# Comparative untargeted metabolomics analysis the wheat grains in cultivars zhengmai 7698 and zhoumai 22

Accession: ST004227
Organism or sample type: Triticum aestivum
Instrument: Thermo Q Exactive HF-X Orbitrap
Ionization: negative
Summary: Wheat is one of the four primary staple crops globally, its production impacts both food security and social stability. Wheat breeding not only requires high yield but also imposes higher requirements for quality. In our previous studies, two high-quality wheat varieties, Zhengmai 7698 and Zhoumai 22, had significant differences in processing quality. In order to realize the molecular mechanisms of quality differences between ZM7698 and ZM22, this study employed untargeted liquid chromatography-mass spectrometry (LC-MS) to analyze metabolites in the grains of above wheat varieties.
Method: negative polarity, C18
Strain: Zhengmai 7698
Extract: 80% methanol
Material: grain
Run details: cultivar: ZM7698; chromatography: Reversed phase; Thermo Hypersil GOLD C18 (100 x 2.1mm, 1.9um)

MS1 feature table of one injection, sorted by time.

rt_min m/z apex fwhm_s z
6.21 423.297 2.3e6 11 -
6.21 589.323 2.3e6 14 -
6.21 275.013 2.1e6 55 -
6.21 443.034 1.9e6 63 -
6.21 823.398 1.8e6 4 -
6.21 407.033 1.7e6 59 -
6.21 209.082 1.2e6 2 -
6.22 336.992 4.8e6 50 -
6.22 299.027 4.7e6 7 -
6.22 344.998 4.3e6 48 -
6.22 299.014 3.7e6 72 -
6.22 481.012 3.1e6 52 -
6.22 399.026 2.9e6 43 -
6.22 649.381 2.0e6 9 -
6.22 395.205 8.0e6 14 1
6.22 423.008 6.7e6 40 -
6.22 367.083 3.3e6 5 -
6.22 319.019 3.3e6 38 -
6.22 435.027 3.2e6 41 -
6.22 425.024 2.5e6 59 -
6.22 367.211 2.5e6 4 -
6.22 431.230 2.3e6 4 -
6.22 463.193 2.2e6 13 -
6.22 251.093 2.1e6 3 -
6.22 587.306 1.2e6 5 -
6.23 356.999 8.0e6 35 -
6.23 345.228 5.4e6 5 -
6.23 339.088 4.7e6 4 -
6.23 443.015 3.1e6 63 -
6.23 236.979 2.6e6 8 -
6.23 467.034 2.6e6 44 -
6.23 515.286 2.0e6 13 -
6.23 349.200 1.8e6 4 -
6.23 449.043 1.7e6 40 -
6.23 559.042 1.5e6 22 -
6.24 237.111 5.8e6 4 -
6.24 280.985 5.7e6 33 -
6.24 556.234 4.2e6 4 -
6.24 434.990 2.2e6 59 -
6.24 578.215 1.6e6 2 -
6.25 441.248 4.3e6 12 -
6.25 338.989 4.1e6 38 -
6.25 345.016 3.5e6 50 -
6.25 427.021 3.0e6 53 -
6.25 221.082 2.9e6 5 -
6.26 451.002 4.5e6 49 -
6.26 440.999 3.8e6 53 -
6.26 350.989 3.6e6 59 -
6.26 459.027 2.7e6 48 -
6.26 157.086 2.5e6 4 -
6.26 454.995 1.9e6 55 -
6.26 511.002 1.9e6 59 -
6.26 509.236 1.5e6 3 -
6.26 439.040 1.4e6 8 -
6.26 415.056 1.1e6 3 -
6.27 305.003 6.7e6 42 -
6.27 455.014 5.6e6 43 -
6.27 353.004 4.9e6 47 -
6.27 385.011 4.3e6 43 -
6.27 312.992 4.0e6 48 -
6.27 411.008 3.6e6 63 -
6.27 451.039 3.4e6 31 -
6.27 429.018 3.0e6 59 -
6.27 491.034 2.2e6 45 -
6.27 447.260 2.1e6 3 -
6.27 293.022 1.9e6 38 -
6.27 391.174 1.7e6 3 -
6.27 415.235 1.7e6 2 -
6.27 693.408 1.6e6 4 -
6.27 174.998 1.1e6 3 -
6.28 435.958 5.8e6 4 -
6.28 374.989 5.2e6 31 -
6.28 325.009 4.4e6 43 -
6.28 453.018 4.4e6 43 -
6.28 359.281 3.8e6 8 -
6.28 497.025 3.7e6 38 -
6.28 392.999 3.6e6 57 -
6.28 394.995 3.3e6 50 -
6.28 449.276 2.7e6 9 -
6.28 511.040 2.4e6 35 -
6.28 328.986 2.3e6 55 -
6.28 339.025 1.9e6 50 -
6.28 499.040 1.8e6 39 -
6.28 344.980 1.6e6 16 -
6.28 455.033 1.5e6 46 -
6.28 378.983 1.5e6 8 -
6.28 373.029 1.5e6 33 -
6.28 289.181 1.3e6 2 -
6.29 399.237 8.1e6 5 1
6.29 346.994 4.4e6 48 -
6.29 199.134 2.7e6 5 -
6.29 480.993 1.6e6 59 -
6.30 169.086 6.0e6 4 -
6.30 302.988 4.7e6 44 -
6.30 337.010 4.7e6 46 -
6.30 379.001 4.6e6 65 -
6.30 515.015 3.6e6 42 -
6.30 501.036 3.1e6 35 -
6.30 352.986 2.5e6 68 -
6.30 125.096 2.3e6 3 -
6.30 467.224 2.2e6 2 -
6.30 525.019 2.0e6 55 -
6.30 639.298 1.8e6 3 -
6.30 309.171 1.4e6 2 -
6.30 317.951 1.2e6 7 -
6.31 571.311 5.8e6 6 1
6.31 469.030 4.4e6 36 -
6.31 417.017 4.3e6 47 -
6.31 393.018 3.2e6 66 -
6.31 477.018 3.1e6 48 -
6.31 386.990 3.0e6 52 -
6.31 307.018 3.0e6 31 -
6.31 529.031 3.0e6 38 -
6.31 485.025 3.0e6 49 -
6.31 369.017 2.7e6 56 -
6.31 404.998 2.6e6 52 -
6.31 237.074 2.5e6 3 -
6.31 411.027 2.3e6 53 -
6.31 466.996 2.2e6 58 -
6.31 281.176 2.2e6 5 -
6.31 457.031 2.2e6 62 -
6.31 364.986 2.1e6 61 -
6.31 310.164 1.8e6 2 -
6.31 478.996 1.7e6 55 -
6.31 503.034 1.4e6 32 -
6.32 569.295 7.6e6 8 1
6.32 363.007 4.4e6 56 -
6.32 377.005 4.3e6 47 -
6.32 403.001 3.7e6 51 -
6.32 479.034 2.9e6 40 -
6.32 475.021 2.5e6 62 -
6.32 385.224 2.5e6 5 -
6.32 493.012 2.5e6 59 -
6.32 363.218 2.5e6 8 -
6.32 401.023 2.4e6 57 -
6.32 264.158 1.9e6 2 -
6.32 563.014 1.8e6 42 -
6.32 637.283 1.7e6 4 -
6.32 475.039 1.3e6 37 -
6.32 349.163 1.3e6 2 -
6.33 183.138 4.9e6 5 -
6.33 505.011 3.3e6 46 -
6.33 376.986 2.6e6 52 -
6.33 509.024 2.4e6 45 -
6.33 483.045 2.4e6 32 -
6.33 517.031 2.1e6 45 -
6.33 465.054 1.6e6 28 -
6.33 157.011 1.1e6 5 -
6.34 311.088 6.8e6 5 -
6.34 249.111 5.4e6 5 -
6.34 487.021 4.6e6 41 -
6.34 321.171 4.5e6 5 -
6.34 382.995 3.5e6 55 -
6.34 398.989 2.2e6 59 -
6.34 515.052 2.1e6 23 -
6.34 535.312 1.7e6 5 -
6.34 575.015 1.2e6 8 -
6.35 221.118 8.1e6 5 -
6.35 357.093 6.9e6 4 -
6.35 370.995 3.8e6 51 -
6.35 425.081 2.9e6 4 -
6.35 362.989 2.9e6 44 -
6.35 389.023 2.2e6 50 -
6.35 379.075 2.2e6 3 -
6.35 351.216 2.1e6 7 -
6.35 447.063 2.0e6 4 -
6.35 493.067 2.0e6 4 -
6.35 458.989 1.8e6 61 -
6.35 180.989 1.6e6 5 -
6.36 314.988 5.1e6 33 -
6.36 282.981 3.3e6 45 -
6.36 461.024 2.3e6 62 -
6.36 402.983 1.5e6 45 -
6.36 326.206 1.5e6 11 -
6.37 322.994 5.7e6 47 -
6.37 274.976 4.6e6 6 -
6.37 415.002 4.2e6 53 -
6.37 372.992 3.0e6 61 -
6.37 340.985 3.0e6 48 -
6.37 428.999 2.9e6 68 -
6.37 481.030 2.6e6 42 -
6.37 391.021 2.3e6 53 -
6.37 521.005 2.2e6 39 -
6.37 233.116 2.1e6 4 -
6.37 400.986 1.8e6 42 -
6.38 343.000 4.3e6 52 -
6.38 313.275 4.0e6 5 -
6.38 397.011 4.0e6 49 -
6.38 380.998 3.8e6 61 -
6.38 471.008 3.3e6 55 -
6.38 407.014 2.9e6 56 -
6.38 533.043 2.4e6 34 -
6.38 464.999 2.2e6 65 -
6.38 499.003 2.2e6 53 -
6.38 451.021 2.2e6 68 -
6.38 410.990 2.0e6 56 -
6.38 421.030 1.8e6 52 -
6.38 533.196 1.7e6 5 -
6.38 539.034 1.7e6 41 -
6.38 512.999 1.6e6 47 -
